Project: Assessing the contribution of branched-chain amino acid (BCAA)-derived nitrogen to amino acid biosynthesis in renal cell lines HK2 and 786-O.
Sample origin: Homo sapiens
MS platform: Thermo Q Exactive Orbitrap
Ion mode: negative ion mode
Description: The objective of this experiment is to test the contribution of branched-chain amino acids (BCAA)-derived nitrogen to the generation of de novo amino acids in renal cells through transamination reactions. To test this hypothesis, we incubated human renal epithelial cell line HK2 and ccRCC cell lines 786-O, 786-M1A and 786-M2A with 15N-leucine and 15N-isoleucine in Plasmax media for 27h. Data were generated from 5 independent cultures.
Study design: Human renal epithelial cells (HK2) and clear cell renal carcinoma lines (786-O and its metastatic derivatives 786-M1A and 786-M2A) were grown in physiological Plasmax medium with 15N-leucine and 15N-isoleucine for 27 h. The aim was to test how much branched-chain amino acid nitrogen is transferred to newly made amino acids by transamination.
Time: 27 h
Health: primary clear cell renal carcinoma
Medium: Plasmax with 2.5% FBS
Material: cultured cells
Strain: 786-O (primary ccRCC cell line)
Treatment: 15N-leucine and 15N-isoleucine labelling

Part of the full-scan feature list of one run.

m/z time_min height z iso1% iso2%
132.030 10.95 5.6e7 - - -
133.027 10.95 1.5e7 1 4 1
93.034 10.95 2.1e6 - - -
88.040 10.95 1.9e6 1 3 -
287.049 10.97 1.2e6 1 6 4
115.003 10.97 1.2e6 1 5 -
154.011 10.97 1.2e6 - - -
174.088 10.99 2.1e6 1 7 -
131.082 10.99 1.6e6 1 6 -
102.056 11.07 1.4e6 - - -
91.022 11.09 1.2e6 - - -
96.969 11.09 8.0e5 - - -
94.980 11.18 8.9e6 - - -
154.947 11.18 1.7e6 - - -
91.022 11.18 1.2e6 1 3 -
100.985 11.26 1.7e6 - - -
94.980 11.28 9.1e6 - - -
172.957 11.28 8.8e6 - - -
232.924 11.28 1.6e6 - - -
154.947 11.28 1.6e6 - - -
96.969 11.28 1.4e6 - - -
244.058 11.28 1.0e6 1 7 -
173.957 11.28 8.7e5 1 15 -
117.019 11.32 1.1e6 1 5 -
100.985 11.37 1.8e6 - - -
147.029 11.41 9.6e6 1 6 1
129.019 11.41 1.6e6 1 6 -
91.022 11.41 1.2e6 - - -
87.045 11.45 1.1e6 - - -
145.014 11.49 1.9e7 1 5 1
101.024 11.49 5.0e6 1 5 1
115.076 11.49 1.5e6 - - -
121.029 11.49 8.4e5 - - -
91.022 11.53 1.1e6 - - -
179.055 11.55 4.0e7 1 7 1
359.119 11.55 2.8e6 1 14 3
215.032 11.55 2.3e6 1 6 39
161.045 11.55 1.5e6 1 7 -
96.969 11.55 1.5e6 - - -
242.051 11.55 1.2e6 1 8 -
91.022 11.57 1.2e6 - - -
121.029 11.57 8.5e5 - - -
606.073 11.64 1.1e7 1 32 8
302.533 11.64 9.4e5 2 25 -
628.055 11.64 8.5e5 1 37 8
154.947 11.68 1.3e6 - - -
94.980 11.76 9.0e6 - - -
154.947 11.76 1.6e6 - - -
194.905 11.81 3.8e6 - - -
100.985 11.81 1.8e6 - - -
116.928 11.81 1.8e6 - - -
91.022 11.81 1.2e6 - - -
172.957 11.83 7.5e6 - - -
87.045 11.83 1.1e6 - - -
272.882 11.83 8.4e5 - - -
123.902 11.83 8.0e5 - - -
115.003 11.87 9.7e5 - - -
87.045 11.91 1.1e6 - - -
333.058 11.91 9.4e5 1 11 -
133.014 11.93 6.8e7 - - -
90.971 12.02 1.4e6 - - -
133.014 12.04 1.3e8 1 5 1
115.003 12.04 9.5e6 1 4 1
96.969 12.08 1.1e7 - - -
101.060 12.10 1.4e6 - - -
91.022 12.10 1.2e6 - - -
96.960 12.12 1.8e6 - - -
221.059 12.12 8.2e5 1 8 -
152.986 12.15 4.4e6 1 3 4
78.959 12.15 3.5e6 - - -
91.022 12.15 1.3e6 - - -
115.076 12.17 1.4e6 - - -
134.017 12.19 9.9e5 - - -
118.951 12.19 8.6e5 - - -
96.969 12.21 6.9e7 - - -
101.060 12.21 1.4e6 - - -
412.881 12.23 9.4e5 - - -
78.959 12.25 5.3e6 - - -
174.946 12.25 3.9e6 - - -
254.912 12.25 2.6e6 - - -
314.904 12.25 1.1e6 - - -
118.951 12.25 1.1e6 - - -
176.935 12.27 1.7e7 - - -
390.899 12.27 1.2e6 - - -
96.969 12.29 6.9e7 1 0 -
194.946 12.29 3.4e7 - - -
292.922 12.29 9.9e6 - - -
178.883 12.29 1.6e6 - - -
115.076 12.29 1.6e6 - - -
143.107 12.29 1.0e6 - - -
157.123 12.31 1.1e6 - - -
334.879 12.31 1.1e6 1 7 6
512.821 12.31 8.1e5 - - -
78.959 12.33 5.1e6 - - -
216.928 12.33 1.8e6 - - -
426.021 12.38 9.1e5 - - -
158.925 12.38 8.1e5 - - -
168.990 12.40 1.6e6 1 5 -
96.960 12.42 1.1e7 - - -
101.060 12.42 1.4e6 - - -
565.046 12.46 6.4e6 1 30 7
118.951 12.46 9.4e5 - - -
194.936 12.48 3.0e6 - - -
87.045 12.48 1.2e6 - - -
78.959 12.52 4.9e6 - - -
96.960 12.57 1.2e7 - - -
247.989 12.57 8.8e5 - - -
168.980 12.61 9.3e5 - - -
196.894 12.71 1.6e7 - - -
197.894 12.71 1.8e6 1 14 -
194.900 12.71 8.4e5 - - -
178.883 12.73 1.9e6 - - -
96.969 12.75 3.6e7 - - -
90.971 12.75 1.3e6 - - -
157.123 12.80 1.1e6 - - -
100.985 12.86 1.7e6 - - -
87.045 12.86 1.1e6 - - -
138.970 12.92 7.3e6 1 2 5
100.985 12.96 1.8e6 - - -
96.969 12.98 2.4e7 - - -
96.960 13.03 6.6e6 - - -
184.985 13.03 9.3e5 1 6 -
101.060 13.07 1.4e6 - - -
154.965 13.09 1.1e6 - - -
96.960 13.15 2.3e7 1 0 5
173.008 13.15 6.5e6 1 7 1
194.936 13.15 4.1e6 - - -
194.927 13.15 1.4e6 - - -
174.937 13.15 8.4e5 - - -
129.019 13.17 2.7e6 1 6 -
87.045 13.19 1.1e6 - - -
274.871 13.24 1.5e6 - - -
166.974 13.24 1.0e6 1 4 -
505.987 13.30 2.7e6 - - -
157.123 13.32 9.2e5 - - -
506.984 13.36 9.6e5 1 18 -
96.960 13.40 1.6e6 - - -
78.959 13.43 1.0e6 - - -
116.928 13.49 9.6e5 - - -
111.008 13.57 1.7e6 - - -
191.019 13.59 3.5e7 1 7 1
78.959 13.64 8.3e5 - - -
96.969 13.66 1.0e7 - - -
157.123 13.74 9.7e5 - - -
115.076 13.78 1.4e6 - - -
91.022 13.78 1.2e6 - - -
111.008 13.78 1.0e6 - - -
143.107 13.89 1.0e6 - - -
153.066 13.95 9.8e5 - - -
172.957 13.97 1.6e6 - - -
157.123 14.01 9.5e5 - - -
96.969 14.14 6.7e6 - - -
157.123 14.21 9.3e5 - - -
94.980 14.31 6.0e6 - - -
157.123 14.31 9.4e5 - - -
116.928 14.36 2.4e6 - - -
157.123 14.47 9.2e5 - - -
94.980 14.62 5.5e6 - - -
157.123 14.62 9.4e5 - - -
101.060 14.64 1.2e6 - - -
194.905 14.68 7.9e6 - - -
320.061 14.68 3.0e6 1 8 2
116.928 14.68 2.9e6 - - -
272.882 14.68 1.4e6 - - -
195.905 14.68 1.2e6 - - -
90.971 14.75 2.2e6 - - -
90.971 14.79 2.3e6 - - -
157.123 14.88 9.0e5 - - -
157.123 14.99 9.2e5 - - -
94.980 15.06 5.4e6 - - -
93.034 15.06 1.9e6 - - -
157.123 15.06 9.1e5 - - -
100.985 15.08 2.1e6 - - -
94.980 15.17 5.9e6 - - -
157.123 15.17 8.6e5 - - -
145.098 15.23 9.7e5 1 8 -
94.980 15.28 5.2e6 - - -
172.957 15.32 2.8e6 - - -
94.980 15.45 6.1e6 - - -
96.969 15.45 2.9e6 - - -
100.985 15.45 2.2e6 - - -
91.022 15.45 1.2e6 - - -
96.969 15.53 2.8e6 - - -
157.123 15.53 9.3e5 - - -
101.060 15.68 1.2e6 - - -
96.969 15.71 2.7e6 - - -
146.965 15.71 8.1e5 - - -
143.107 15.73 9.3e5 - - -
100.985 15.84 2.3e6 - - -
157.123 15.86 8.9e5 - - -
157.123 16.03 9.2e5 - - -
96.969 16.11 2.2e6 - - -
90.971 16.14 2.9e6 - - -
90.971 16.29 3.0e6 - - -
96.969 16.35 2.1e6 - - -
94.980 16.54 5.7e6 - - -
100.985 16.58 2.9e6 - - -
94.980 16.61 5.9e6 - - -
101.060 16.63 1.2e6 - - -
157.123 16.63 9.0e5 - - -
